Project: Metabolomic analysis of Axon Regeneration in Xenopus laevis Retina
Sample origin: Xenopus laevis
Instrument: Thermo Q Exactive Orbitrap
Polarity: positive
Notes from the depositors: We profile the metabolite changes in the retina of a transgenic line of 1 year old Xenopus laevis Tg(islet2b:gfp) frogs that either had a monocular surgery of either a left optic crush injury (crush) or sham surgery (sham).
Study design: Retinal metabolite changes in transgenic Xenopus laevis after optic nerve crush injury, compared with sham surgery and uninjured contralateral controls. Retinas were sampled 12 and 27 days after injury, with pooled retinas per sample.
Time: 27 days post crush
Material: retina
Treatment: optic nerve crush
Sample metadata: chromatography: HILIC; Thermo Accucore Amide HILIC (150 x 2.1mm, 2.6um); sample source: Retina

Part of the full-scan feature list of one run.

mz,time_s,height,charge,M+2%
181.170,37,3.8e5,-,-
334.337,37,3.8e5,-,-
312.362,37,3.4e5,-,-
590.425,37,3.3e5,-,-
339.129,37,3.3e5,-,-
368.352,37,3.3e5,-,-
126.128,37,3.2e5,-,-
271.282,37,3.0e5,-,-
546.399,37,2.9e5,-,-
114.066,37,2.6e5,-,-
675.326,37,2.6e5,-,-
507.328,37,2.2e5,-,-
604.441,37,2.1e5,-,-
370.367,37,2.0e5,-,-
543.247,37,1.8e5,-,-
394.212,37,1.8e5,-,-
512.415,37,1.6e5,-,-
115.123,39,7.3e5,-,-
121.016,39,6.8e5,-,-
326.377,39,4.2e5,-,-
128.143,39,4.0e5,-,-
611.355,39,2.9e5,-,-
228.196,39,2.9e5,-,-
320.289,39,2.9e5,-,-
525.287,39,2.0e5,-,-
87.705,39,1.4e5,-,-
365.157,40,1.2e6,1,-
250.201,40,1.1e6,-,-
277.077,40,1.1e6,-,-
114.128,40,1.1e6,-,-
270.279,40,1.1e6,-,-
405.053,40,1.1e6,1,36
212.149,40,1.1e6,-,-
495.090,40,1.1e6,1,-
318.279,40,1.1e6,-,-
336.274,40,1.1e6,-,-
158.154,40,1.0e6,-,-
488.357,40,1.0e6,-,-
537.339,40,1.0e6,-,-
342.336,40,1.0e6,1,-
